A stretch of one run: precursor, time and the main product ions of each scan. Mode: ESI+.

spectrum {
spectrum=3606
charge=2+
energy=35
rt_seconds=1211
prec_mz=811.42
    Peak m/z          int
      736.62          100
      680.43           59
      679.70           28
      666.05           26
     1165.46           20
      722.68           19
     1164.45           18
      737.47           17
      788.16           12
     1065.40           10
}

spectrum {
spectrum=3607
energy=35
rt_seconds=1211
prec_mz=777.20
    Peak m/z          int
      607.03          100
      741.01           50
      748.06           48
      760.11           45
      743.54           44
      758.15           40
      683.61           35
      737.92           33
      751.85           33
}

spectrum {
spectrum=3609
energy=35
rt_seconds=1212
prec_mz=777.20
    Peak m/z          int
      748.26          100
      607.10           75
      759.84           66
      725.06           62
      665.92           56
      718.74           54
      721.24           46
      763.17           44
      703.30           37
      682.41           34
}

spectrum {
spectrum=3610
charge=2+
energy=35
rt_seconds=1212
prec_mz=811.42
    Peak m/z          int
      736.54          100
      680.07           57
      737.47           22
     1164.40           17
     1165.44           17
      680.92           16
      722.80           16
      666.50           15
      788.14           13
     1221.49           10
}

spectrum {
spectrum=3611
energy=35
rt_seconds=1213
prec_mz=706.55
    Peak m/z          int
      607.01          100
      658.15           57
      593.56           44
      693.46           35
      683.78           32
      647.31           28
      680.86           26
      607.80           25
      663.33           25
}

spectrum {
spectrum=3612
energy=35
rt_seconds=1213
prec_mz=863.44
    Peak m/z          int
      831.29          100
      807.43           83
      836.22           78
      837.60           71
      847.06           70
      781.02           67
      841.22           66
      811.13           63
      794.89           62
      848.05           56
}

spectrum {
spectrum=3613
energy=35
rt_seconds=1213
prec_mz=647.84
    Peak m/z          int
      606.75          100
      611.99           81
      631.78           65
      396.38           51
      512.10           46
      557.37           42
}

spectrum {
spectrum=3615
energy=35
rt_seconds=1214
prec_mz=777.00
    Peak m/z          int
      607.11          100
      759.69           66
      757.99           30
      739.70           28
      682.44           27
      736.58           26
      663.54           24
      718.55           21
      681.81           20
      743.86           20
}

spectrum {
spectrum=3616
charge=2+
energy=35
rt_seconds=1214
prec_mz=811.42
    Peak m/z          int
      736.56          100
      680.09           76
      737.45           23
     1164.46           20
      666.50           17
     1165.50           16
      788.05           15
      723.03           13
      665.79           13
      680.98           13
}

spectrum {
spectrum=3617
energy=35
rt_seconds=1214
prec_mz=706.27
    Peak m/z          int
      606.93          100
      684.06           65
      682.22           61
      658.40           56
      612.02           32
      653.92           30
      647.04           30
      629.11           28
      593.61           27
      683.03           26
}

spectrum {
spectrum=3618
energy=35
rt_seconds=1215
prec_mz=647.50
    Peak m/z          int
      606.92          100
      611.61           57
      632.23           50
}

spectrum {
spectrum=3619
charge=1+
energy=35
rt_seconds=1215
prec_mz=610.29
    Peak m/z          int
      397.20          100
      448.21           98
      398.19           26
      577.21           24
      449.18           23
      195.12           17
      365.18           14
      436.07           12
      368.21           12
      578.23            9
}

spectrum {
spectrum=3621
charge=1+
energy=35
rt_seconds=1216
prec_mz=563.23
    Peak m/z          int
      503.92          100
      533.13           50
      519.65           42
      187.97           31
      370.17           23
      533.82           22
      450.22           20
      517.35           20
      554.04           20
      401.15           20
}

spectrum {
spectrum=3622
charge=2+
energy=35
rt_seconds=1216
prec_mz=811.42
    Peak m/z          int
      736.54          100
      680.04           69
      666.09           25
      737.37           21
     1164.39           19
     1165.47           18
      788.14           17
      680.97           16
     1221.47           12
      723.03           10
}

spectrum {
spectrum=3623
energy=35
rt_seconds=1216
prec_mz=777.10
    Peak m/z          int
      606.88          100
      748.48           62
      682.23           62
      741.08           48
      607.71           45
      719.30           44
      720.90           41
      736.37           39
      759.94           37
      725.10           33
}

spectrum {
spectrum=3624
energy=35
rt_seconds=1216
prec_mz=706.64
    Peak m/z          int
      606.87          100
      690.77           64
      683.50           63
      601.20           49
      650.01           47
      658.09           43
      682.28           40
      658.94           36
      688.43           33
}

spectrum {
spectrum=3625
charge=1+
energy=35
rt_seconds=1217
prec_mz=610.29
    Peak m/z          int
      448.21          100
      397.21          100
      449.19           26
      398.31           25
      577.22           23
      195.12           19
      365.24           13
      436.15           12
      368.15           10
      578.31           10
}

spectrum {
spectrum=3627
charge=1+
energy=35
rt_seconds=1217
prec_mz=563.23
    Peak m/z          int
      534.29          100
      506.89           95
      504.07           90
      535.29           44
      541.14           37
      448.36           35
      501.45           35
      345.35           30
      401.37           26
      423.36           26
}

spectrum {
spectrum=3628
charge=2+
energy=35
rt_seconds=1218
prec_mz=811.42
    Peak m/z          int
      736.57          100
      680.49           47
      679.77           35
      666.05           23
     1164.48           21
      737.30           18
      722.61           18
     1165.48           17
      788.52           12
     1221.44           11
}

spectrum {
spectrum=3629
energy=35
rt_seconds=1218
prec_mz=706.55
    Peak m/z          int
      606.77          100
      658.19           74
      593.61           52
      666.18           47
      683.40           46
      607.48           44
      660.91           42
      612.15           38
      601.08           36
      681.56           34
}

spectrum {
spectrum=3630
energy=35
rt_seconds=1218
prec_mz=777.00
    Peak m/z          int
      606.93          100
      752.21           43
      682.49           35
      650.22           26
      759.64           26
      758.23           25
      713.69           21
      683.66           20
      686.93           19
}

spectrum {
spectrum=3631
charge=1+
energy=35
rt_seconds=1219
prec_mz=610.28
    Peak m/z          int
      448.16          100
      397.24           97
      449.24           24
      577.22           23
      398.31           23
      195.10           16
      436.11           13
      365.20           12
      368.18           11
      236.17            9
}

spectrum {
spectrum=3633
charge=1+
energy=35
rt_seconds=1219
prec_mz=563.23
    Peak m/z          int
      534.37          100
      545.19           49
      503.60           44
      533.67           44
      548.30           23
      531.81           20
      266.56           20
      261.30           20
      484.31           19
      528.89           19
}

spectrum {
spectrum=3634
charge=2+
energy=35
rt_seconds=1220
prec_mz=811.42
    Peak m/z          int
      680.03          100
      737.00           91
      736.33           74
      666.04           34
     1164.41           29
      722.64           23
     1165.45           22
      788.50           18
     1222.45           15
     1065.37           14
}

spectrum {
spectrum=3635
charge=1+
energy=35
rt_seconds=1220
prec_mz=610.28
    Peak m/z          int
      448.14          100
      397.18           96
      449.25           25
      577.22           25
      398.19           24
      195.08           19
      365.20           15
      436.13           14
      368.12           12
      236.16           10
}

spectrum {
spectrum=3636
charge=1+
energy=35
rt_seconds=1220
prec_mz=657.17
    Peak m/z          int
      333.15          100
      495.12           58
      335.24           16
      481.36           14
      533.57           13
      538.91           12
      277.92           12
      638.30           10
      413.06           10
      615.30           10
}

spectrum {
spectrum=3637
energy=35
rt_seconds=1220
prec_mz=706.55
    Peak m/z          int
      606.99          100
      683.15           37
      658.09           34
      688.87           29
      683.99           26
      686.53           23
      631.12           21
      682.27           19
      680.66           18
      664.08           17
}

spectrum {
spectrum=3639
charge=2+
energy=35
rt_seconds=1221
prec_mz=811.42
    Peak m/z          int
      736.86          100
      680.47           91
      736.22           57
      679.75           46
      737.56           33
      666.49           32
     1165.44           31
     1164.43           30
      722.99           28
      788.05           20
}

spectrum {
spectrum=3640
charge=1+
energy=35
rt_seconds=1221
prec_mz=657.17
    Peak m/z          int
      495.21          100
      333.13           74
      639.17           26
      630.19           15
      617.60           13
      590.86           13
      547.22           11
      444.55           11
      480.84           11
      543.11            9
}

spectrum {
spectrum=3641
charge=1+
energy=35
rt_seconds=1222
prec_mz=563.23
    Peak m/z          int
      533.19          100
      533.91           82
      432.61           77
      482.40           53
      460.97           38
      499.97           34
      444.80           25
      554.42           23
      255.12           22
      519.30           21
}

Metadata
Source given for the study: Spinacia oleracea
MS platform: LTQ-FT (Thermo Fisher Scientific)
This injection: cultivar: Nihon; tissue: leaf; treatment: no film
